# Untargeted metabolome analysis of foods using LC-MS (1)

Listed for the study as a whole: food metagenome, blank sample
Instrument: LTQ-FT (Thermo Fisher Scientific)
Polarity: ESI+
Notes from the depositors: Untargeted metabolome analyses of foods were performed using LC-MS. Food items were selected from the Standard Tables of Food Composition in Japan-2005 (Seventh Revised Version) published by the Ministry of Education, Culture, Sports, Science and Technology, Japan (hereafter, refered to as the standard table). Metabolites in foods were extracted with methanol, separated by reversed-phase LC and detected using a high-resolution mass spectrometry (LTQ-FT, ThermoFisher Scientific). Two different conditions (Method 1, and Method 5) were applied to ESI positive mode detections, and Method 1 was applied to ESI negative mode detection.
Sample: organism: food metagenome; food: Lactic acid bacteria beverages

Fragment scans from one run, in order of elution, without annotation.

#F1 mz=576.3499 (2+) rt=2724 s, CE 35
231.1801, 47
441.3365, 112
461.3214, 134
462.0969, 87
504.1684, 216
517.9062, 999
518.5533, 937
567.4773, 100
568.1050, 96
711.5190, 241
712.5894, 105
921.6672, 299
922.6744, 181
923.6387, 50

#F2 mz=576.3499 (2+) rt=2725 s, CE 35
441.3367, 40
461.7523, 98
462.5534, 43
504.4141, 133
518.3589, 999
519.1028, 264
567.9708, 119
711.5112, 68
712.4986, 87
921.7672, 74
922.6418, 193
923.5939, 51

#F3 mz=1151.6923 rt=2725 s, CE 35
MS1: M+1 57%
410.3074, 79
666.5613, 117
683.5551, 72
694.6849, 87
711.6193, 64
876.6379, 138
881.6212, 114
893.6168, 59
898.7300, 127
904.5643, 101
921.7087, 106
939.7695, 49
989.6747, 111
1006.6819, 346
1017.6025, 115
1034.6702, 410
1052.7781, 999
1091.5398, 52
1116.7354, 86
1133.7767, 557
1134.8242, 532

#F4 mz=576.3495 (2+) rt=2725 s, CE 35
441.3540, 59
461.5303, 132
504.2216, 135
518.0711, 999
518.9947, 147
567.6695, 77
711.4940, 110
712.5284, 47
921.5919, 149
922.6016, 103

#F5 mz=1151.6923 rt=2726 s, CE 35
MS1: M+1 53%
410.4180, 101
625.4938, 82
666.5012, 103
694.5086, 102
711.4386, 55
742.3788, 64
876.5531, 124
881.6151, 126
893.7013, 91
898.7523, 96
904.5807, 129
921.6152, 117
989.7827, 115
997.8214, 46
1006.7395, 359
1017.7218, 105
1034.6997, 416
1052.7062, 999
1091.6730, 54
1116.7362, 76
1133.8065, 642
1134.7688, 537

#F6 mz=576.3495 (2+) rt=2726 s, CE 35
441.3345, 48
461.7884, 128
504.5356, 172
518.3596, 999
519.0746, 273
568.0173, 121
711.5372, 66
712.4919, 116
921.7878, 54
922.6607, 199
923.6362, 70

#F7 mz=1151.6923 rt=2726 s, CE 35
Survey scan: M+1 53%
410.3280, 121
666.4915, 134
876.5190, 106
881.8192, 100
898.7622, 106
904.6667, 120
905.6998, 62
921.6597, 157
989.6530, 140
1006.6989, 286
1007.7595, 155
1017.6713, 160
1018.5979, 90
1034.6672, 423
1035.6840, 250
1052.7112, 909
1053.7965, 500
1116.6555, 73
1117.6770, 105
1133.7972, 631
1134.7593, 999
1135.8267, 371

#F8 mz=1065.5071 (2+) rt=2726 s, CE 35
415.3015, 61
943.2332, 49
951.9462, 410
952.5779, 154
964.0927, 80
1715.9208, 119
1716.7932, 256
1717.7654, 87
1846.5182, 64
1934.2450, 83
1941.4452, 95
1953.2477, 239
1961.9523, 93
1963.3414, 65
1996.0797, 999

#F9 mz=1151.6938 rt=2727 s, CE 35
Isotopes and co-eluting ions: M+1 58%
410.2239, 84
625.3679, 46
666.5507, 97
683.5663, 51
694.4003, 69
711.4850, 65
742.4275, 54
876.6891, 144
881.6957, 81
893.6840, 77
898.7098, 85
904.4913, 108
921.8082, 77
989.6931, 72
1006.7041, 333
1017.6364, 127
1034.7042, 330
1035.7822, 48
1052.7084, 999
1116.6821, 88
1133.7706, 498
1134.7351, 537

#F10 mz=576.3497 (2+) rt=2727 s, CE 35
461.7712, 96
504.3419, 105
518.4680, 999
519.6031, 60
567.9904, 77
711.5021, 55
712.4531, 81
921.8171, 53
922.6426, 153
923.6565, 50

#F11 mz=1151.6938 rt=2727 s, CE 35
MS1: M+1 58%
410.3774, 110
666.4642, 107
694.4513, 91
711.5726, 81
876.5468, 114
881.6403, 124
893.5736, 99
898.7164, 124
904.5466, 127
921.6631, 89
989.7765, 112
1006.7134, 228
1007.7056, 169
1017.6744, 96
1034.6687, 397
1035.8308, 260
1052.6750, 999
1053.7170, 555
1117.6908, 98
1133.7512, 610
1134.7592, 817
1135.7866, 364

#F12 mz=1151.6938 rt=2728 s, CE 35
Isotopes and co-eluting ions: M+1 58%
667.5742, 129
695.5381, 125
712.9590, 102
877.5686, 178
882.6318, 131
899.6442, 105
905.6244, 119
922.5322, 137
990.6313, 127
1007.7358, 477
1008.7634, 156
1018.6072, 210
1035.7000, 442
1036.7272, 193
1053.1812, 411
1053.8176, 916
1054.7349, 378
1117.7209, 123
1118.7632, 133
1134.7291, 920
1135.7021, 999
1136.8018, 424

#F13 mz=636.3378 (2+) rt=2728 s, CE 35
491.3566, 492
619.5021, 62
653.4467, 68
781.4932, 999
1106.5310, 86

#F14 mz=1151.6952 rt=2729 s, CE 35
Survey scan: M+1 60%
410.3782, 104
666.5456, 109
694.4987, 116
876.5695, 130
881.6403, 120
893.6145, 76
898.6567, 96
904.7047, 117
921.6229, 112
989.6836, 139
1006.7185, 387
1007.7363, 156
1017.8081, 98
1034.6809, 395
1035.7310, 269
1052.7156, 999
1053.7708, 570
1116.7163, 84
1117.7850, 92
1133.8643, 679
1134.7938, 810
1135.7717, 389

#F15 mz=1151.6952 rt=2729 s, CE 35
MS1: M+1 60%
410.3580, 65
666.4968, 71
667.6166, 61
877.7024, 110
881.3319, 65
882.7124, 79
899.7484, 62
905.6223, 94
906.5443, 63
922.7119, 67
990.7097, 93
1007.7395, 281
1008.7860, 74
1018.7092, 117
1035.7367, 283
1036.6588, 145
1053.6234, 999
1054.7113, 274
1118.0837, 104
1134.7280, 562
1135.7791, 755
1136.7582, 195

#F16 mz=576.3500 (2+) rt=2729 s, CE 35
461.7161, 42
462.4916, 118
505.0549, 132
518.3453, 193
519.0253, 999
520.0338, 51
568.4940, 111
712.4713, 72
713.4864, 55
922.6767, 74
923.6729, 211

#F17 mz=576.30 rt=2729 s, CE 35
441.2735, 56
461.3635, 132
503.9839, 158
517.9536, 999
567.4603, 50

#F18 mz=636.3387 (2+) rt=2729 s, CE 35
491.3132, 552
619.4609, 98
653.4186, 96
781.4891, 999
1106.5498, 52

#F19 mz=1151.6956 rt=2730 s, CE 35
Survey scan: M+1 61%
667.4802, 89
695.5634, 89
877.5782, 118
882.6320, 110
905.5333, 146
906.6053, 74
922.6903, 101
990.7468, 146
998.8206, 77
1007.7327, 220
1008.8127, 125
1018.7369, 135
1035.7106, 430
1036.7014, 172
1052.7987, 183
1053.7410, 999
1054.6975, 363
1117.6898, 155
1118.6649, 128
1134.8148, 705
1135.7239, 793
1136.6857, 254

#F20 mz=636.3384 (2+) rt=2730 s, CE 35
491.2708, 584
619.3846, 86
653.4612, 108
781.4996, 999
1106.5642, 53

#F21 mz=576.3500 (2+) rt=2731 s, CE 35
462.2885, 143
504.7709, 107
518.8178, 999
519.5801, 222
568.4765, 112
712.4759, 71
713.5401, 75
922.7197, 83
923.6653, 144
924.6713, 42

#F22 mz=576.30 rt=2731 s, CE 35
441.2560, 70
461.4137, 151
503.9969, 127
517.9411, 999
567.4752, 64

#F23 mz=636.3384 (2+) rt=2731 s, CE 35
491.2864, 698
492.2905, 108
619.3378, 69
653.4141, 80
781.5255, 999
782.5510, 258
1106.6354, 47

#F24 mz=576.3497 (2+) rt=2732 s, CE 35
442.3737, 40
462.3058, 140
505.0024, 114
518.7941, 999
519.5669, 214
568.4342, 90
712.4973, 83
713.4833, 60
922.6580, 68
923.6744, 174

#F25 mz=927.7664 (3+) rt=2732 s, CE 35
778.4741, 51
1117.0505, 53
1160.6489, 51
1184.1228, 160
1229.3394, 62
1829.3395, 78
1833.7013, 52
1891.0763, 100
1906.5590, 97
1907.1819, 102
1912.5148, 52
1916.9675, 331
1940.0486, 233
1941.5211, 363
1946.5892, 999
1965.7605, 288
1970.5944, 697
1979.9333, 51
1981.4191, 82
1987.2546, 756
1993.4523, 201
1995.3918, 133

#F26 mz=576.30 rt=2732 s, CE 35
441.3395, 77
461.5294, 176
504.0821, 179
517.9490, 999
567.4509, 92

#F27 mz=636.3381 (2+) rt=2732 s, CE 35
491.2967, 628
492.3199, 43
619.3004, 73
653.4346, 77
781.4969, 999
782.6060, 160
1106.5753, 45

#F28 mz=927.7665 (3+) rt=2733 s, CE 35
415.1989, 83
1175.2461, 183
1184.2642, 999
1229.8821, 104
1289.7180, 48
1863.1146, 50
1900.4059, 113
1912.5627, 44
1918.0004, 167
1928.7673, 137
1930.7263, 127
1941.7244, 92
1964.6096, 49
1965.3114, 330
1966.0970, 46
1967.8629, 423
1971.4877, 333
1973.6559, 59
1987.6505, 54
1990.5470, 43
1994.0939, 237
1999.1534, 99

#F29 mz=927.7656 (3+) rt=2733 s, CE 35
1175.0719, 50
1184.0638, 167
1849.7372, 74
1923.4343, 57
1940.9200, 52
1945.7288, 48
1965.4003, 63
1967.5939, 999
1984.4525, 75
1985.4186, 181
1996.5374, 58

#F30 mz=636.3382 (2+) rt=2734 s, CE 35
491.2834, 624
492.2800, 50
619.3314, 85
653.4818, 99
781.4905, 999
782.5862, 167
1106.5829, 56

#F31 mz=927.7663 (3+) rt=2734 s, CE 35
1837.3606, 45
1915.1002, 50
1924.7706, 40
1942.4047, 82
1956.6106, 81
1959.4949, 129
1963.5980, 43
1965.9178, 246
1986.8518, 64
1988.6542, 379
1989.9559, 80
1992.3660, 999
1994.9265, 188

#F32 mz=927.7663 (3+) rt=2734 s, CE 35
1229.1777, 89
1665.6534, 50
1795.8265, 84
1884.2240, 77
1897.9872, 103
1913.4974, 189
1919.9867, 557
1938.8586, 101
1941.0919, 307
1952.0842, 97
1955.9830, 92
1970.6180, 107
1978.1080, 162
1982.0560, 303
1983.2789, 169
1988.3138, 124
1989.2722, 923
1990.9753, 124
1994.8879, 381
1996.0287, 999
1997.4869, 92
1999.8231, 209

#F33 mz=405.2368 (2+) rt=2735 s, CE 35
200.1716, 250
227.9572, 296
341.3251, 63
355.6394, 68
375.8097, 49
382.7423, 62
388.3154, 45
390.9499, 415
396.2228, 158
396.8513, 195
469.4188, 173
507.3917, 50
582.5117, 999
644.4691, 71
705.5705, 44

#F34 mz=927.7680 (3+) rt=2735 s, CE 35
885.0961, 111
909.7663, 133
968.8428, 130
1032.6791, 114
1174.9163, 205
1184.1353, 798
1229.3281, 352
1833.7692, 137
1886.9583, 241
1891.0193, 116
1907.4974, 111
1938.9423, 167
1944.1508, 125
1954.8361, 121
1961.6653, 377
1967.0909, 144
1971.8824, 155
1973.4916, 694
1974.4192, 481
1979.4089, 611
1983.1818, 999
1990.6173, 151

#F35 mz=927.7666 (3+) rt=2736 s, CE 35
415.3267, 87
1166.0566, 48
1175.1805, 244
1184.2664, 999
1229.2036, 70
1289.2194, 70
1947.5878, 216
1953.8840, 86
1961.0510, 319
1972.2692, 137
1972.9602, 402
1981.7566, 75
1988.5999, 174
1995.1830, 57

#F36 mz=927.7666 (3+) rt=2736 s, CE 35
778.7353, 104
907.7835, 81
1804.2457, 73
1854.9801, 90
1861.4955, 69
1890.6145, 63
1898.6384, 192
1911.5736, 65
1912.2579, 64
1934.6072, 108
1941.6632, 132
1943.5502, 999
1959.3475, 151
1969.1146, 185
1972.7067, 429
1973.4669, 229
1978.3308, 149
1986.1849, 316
1987.1531, 62
1990.5951, 58
1992.7864, 70
1993.6213, 99

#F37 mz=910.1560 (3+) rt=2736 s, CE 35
975.9924, 73
1100.0339, 106
1202.1951, 212
1751.4187, 158
1837.6893, 144
1843.3420, 107
1902.5110, 239
1914.7205, 91
1934.8788, 579
1944.2345, 155
1946.2639, 999
1948.3705, 64
1952.3644, 51
1953.5712, 173
1959.0526, 82
1970.6425, 831
1973.4386, 519
1974.3572, 147
1978.4620, 213
1982.8890, 96
1989.6427, 159
1998.3563, 178

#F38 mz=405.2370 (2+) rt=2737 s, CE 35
199.9429, 98
228.2023, 108
245.0844, 53
302.1171, 63
327.8004, 222
341.1769, 60
355.1224, 165
362.2193, 51
388.4096, 55
391.0307, 999
395.8595, 103
396.5951, 158
469.5162, 68
507.5193, 244
564.4685, 158
567.2416, 49
573.1063, 54
582.5565, 721
644.6614, 42
654.5822, 117
711.6409, 88

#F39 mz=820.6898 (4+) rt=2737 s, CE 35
341.2218, 49
887.9805, 52
931.7603, 140
974.4378, 54
980.6384, 999
1013.1579, 73
1901.4930, 112
1942.3812, 72
1946.1936, 90
1951.7594, 306
1961.7097, 99
1979.5160, 65
1987.3446, 90
1996.1140, 59

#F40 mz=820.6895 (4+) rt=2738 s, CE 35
341.2821, 53
931.8340, 126
980.8328, 999
1013.2112, 53
1920.4979, 41
1938.9889, 81
1981.1283, 131
1984.0765, 77
1996.4374, 69

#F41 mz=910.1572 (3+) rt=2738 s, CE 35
326.2192, 65
728.3699, 94
797.9122, 51
870.9401, 77
891.5978, 47
976.1445, 168
1001.0928, 199
1051.1396, 93
1100.1621, 401
1193.8013, 76
1202.1445, 999
1202.8013, 172
1873.7039, 211
1914.2429, 49
1953.0604, 56
1958.8842, 141
1962.3284, 137
1966.7288, 66
1970.7527, 215
1979.1078, 85
1989.9340, 65
1998.4670, 470

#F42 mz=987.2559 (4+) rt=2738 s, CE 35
341.2632, 87
943.9729, 61
946.1140, 67
1094.8909, 90
1120.7256, 79
1130.9385, 357
1136.8318, 57
1147.9207, 66
1163.1421, 64
1176.0073, 75
1190.7651, 490
1196.8077, 999
1202.7832, 582
1203.4890, 60
1886.8168, 157
1901.4943, 105
1965.1721, 423
1968.3098, 320
1981.0219, 160
1983.1945, 71
1994.0836, 56
1996.2557, 111

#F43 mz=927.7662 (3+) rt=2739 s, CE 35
911.9955, 122
981.3355, 175
1069.7583, 162
1092.7009, 130
1184.1971, 175
1229.0953, 136
1813.6241, 558
1886.3011, 769
1903.6156, 553
1908.2029, 640
1932.1385, 317
1948.2742, 138
1953.2135, 194
1960.0109, 155
1965.7665, 426
1968.2047, 232
1978.9127, 469
1981.8020, 127
1985.3087, 189
1992.4628, 999
1995.0026, 152
1999.3386, 129

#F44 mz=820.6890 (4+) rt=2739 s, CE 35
341.2616, 62
931.7537, 123
980.8304, 999
1013.1943, 58

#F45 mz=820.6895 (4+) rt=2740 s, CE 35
341.2742, 53
931.8383, 93
980.7009, 999
1012.9936, 45
1942.9055, 57
1959.7366, 57

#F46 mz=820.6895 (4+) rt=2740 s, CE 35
341.2651, 71
931.9732, 129
980.9185, 999
1989.9196, 48

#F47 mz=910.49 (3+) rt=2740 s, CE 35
326.3274, 46
728.3914, 76
896.1121, 62
976.1351, 129
1001.1083, 162
1050.8340, 60
1100.2174, 435
1193.4052, 115
1202.1665, 999
1202.8824, 212
1878.7328, 45
1892.5699, 334
1930.3197, 44
1933.8250, 129
1953.2957, 79
1962.1649, 107
1974.8016, 45
1977.6337, 360
1982.3873, 288
1991.1935, 215
1998.5930, 360

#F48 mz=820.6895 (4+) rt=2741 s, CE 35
588.9697, 60
783.5739, 193
980.7175, 260
1855.1696, 148
1871.4955, 65
1896.7775, 101
1919.4045, 195
1923.2306, 294
1930.8307, 98
1945.5189, 115
1947.6853, 157
1951.5050, 999
1952.5277, 822
1955.3336, 179
1962.3737, 148
1967.5413, 913
1970.2439, 626
1979.2863, 219
1981.8660, 316
1983.2042, 178
1993.8998, 184
1997.4149, 194

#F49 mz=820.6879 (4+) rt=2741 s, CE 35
341.3222, 41
931.6614, 107
980.7271, 999
1936.8074, 54
1988.4871, 54

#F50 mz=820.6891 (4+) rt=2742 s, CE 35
341.2298, 54
931.8132, 75
980.8775, 999
1013.2066, 56
1960.1730, 122

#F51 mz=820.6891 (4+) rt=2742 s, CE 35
341.2367, 58
931.9340, 120
980.9420, 999
1013.2888, 70
1980.6859, 43

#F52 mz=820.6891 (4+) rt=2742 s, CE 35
762.5814, 207
980.5400, 375
1855.6575, 600
1860.4662, 215
1879.7136, 144
1913.6508, 296
1919.4076, 438
1928.5011, 942
1930.3590, 277
1933.6910, 999
1936.2048, 140
1940.5802, 513
1946.3571, 298
1956.9960, 831
1971.2947, 183
1976.1366, 269
1980.8054, 668
1989.6625, 248
1991.2424, 416
1994.1067, 141
1997.3395, 285
1999.0790, 342

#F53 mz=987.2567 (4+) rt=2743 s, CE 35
341.2780, 67
960.3683, 73
1094.9470, 136
1121.0581, 118
1130.9739, 449
1142.0486, 102
1147.4342, 67
1190.8234, 561
1196.8857, 587
1202.8049, 447
1937.2839, 358
1938.8035, 82
1944.3483, 191
1957.6731, 144
1966.7164, 405
1967.8231, 467
1973.9890, 96
1989.6683, 90
1991.7352, 70
1992.9338, 81
1993.6041, 115
1999.2638, 999

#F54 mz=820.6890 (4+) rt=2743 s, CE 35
341.3195, 54
931.8699, 122
980.9316, 999
1013.3477, 60

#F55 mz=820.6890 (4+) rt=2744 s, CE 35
1892.7115, 115
1901.9459, 86
1968.6339, 193
1969.9247, 999
1977.7708, 70
1991.9344, 349
1994.6917, 277
1995.9884, 44

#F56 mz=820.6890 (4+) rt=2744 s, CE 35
341.2390, 55
931.9926, 110
981.0574, 999
1013.3835, 48
1945.7567, 67

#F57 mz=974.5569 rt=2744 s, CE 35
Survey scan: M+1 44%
421.1740, 68
457.2491, 54
467.2770, 62
534.2116, 103
585.3864, 56
602.3129, 80
619.4874, 124
629.3506, 110
630.3028, 114
647.3282, 999
744.4775, 54
748.3746, 110
825.4661, 44
843.4446, 582
956.5005, 174
957.6240, 46

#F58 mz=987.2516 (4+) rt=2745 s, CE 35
341.4208, 133
1048.1268, 86
1120.7600, 237
1130.9246, 575
1147.8767, 101
1190.8257, 487
1196.8895, 945
1202.9688, 454
1229.4247, 82
1854.8259, 154
1918.7916, 161
1935.0643, 457
1973.7639, 519
1982.9114, 123
1984.3934, 107
1986.0081, 999
1986.9636, 588
1989.8602, 103
1991.5559, 295
1995.7780, 148
1996.5569, 259
1999.4417, 330

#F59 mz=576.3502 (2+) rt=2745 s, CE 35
441.3226, 53
461.4219, 106
503.8521, 95
518.0300, 999
567.4665, 61
711.5032, 131
921.5799, 202
922.7067, 66

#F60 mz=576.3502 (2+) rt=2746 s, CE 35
231.1809, 41
441.3314, 99
461.5464, 205
504.1367, 222
517.8877, 999
518.4975, 613
567.6063, 144
711.5270, 172
712.5020, 72
921.6254, 251
922.5888, 153

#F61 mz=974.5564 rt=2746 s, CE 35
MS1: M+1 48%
421.1973, 76
457.3147, 45
467.1735, 64
534.3187, 99
567.3414, 43
585.3191, 71
602.2161, 84
619.4653, 149
629.3478, 116
630.3929, 113
647.3329, 999
663.3814, 47
744.5670, 61
748.5400, 127
843.4442, 607
956.5374, 205

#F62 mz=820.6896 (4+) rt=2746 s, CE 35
341.3252, 60
931.9773, 109
981.0400, 999
1013.4155, 59

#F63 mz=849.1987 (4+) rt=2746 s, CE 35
938.4072, 57
969.4890, 120
1018.8011, 999
1788.5623, 124
1935.5159, 224
1946.1296, 220
1948.4430, 95
1950.5316, 98
1957.6422, 85
1958.8043, 90
1959.9335, 357
1963.9734, 63
1972.8856, 72
1974.2312, 87
1975.3783, 142
1978.7263, 306
1984.7489, 916
1986.2880, 104
1992.7556, 508
1995.7057, 86
1997.3080, 58
1999.2303, 106
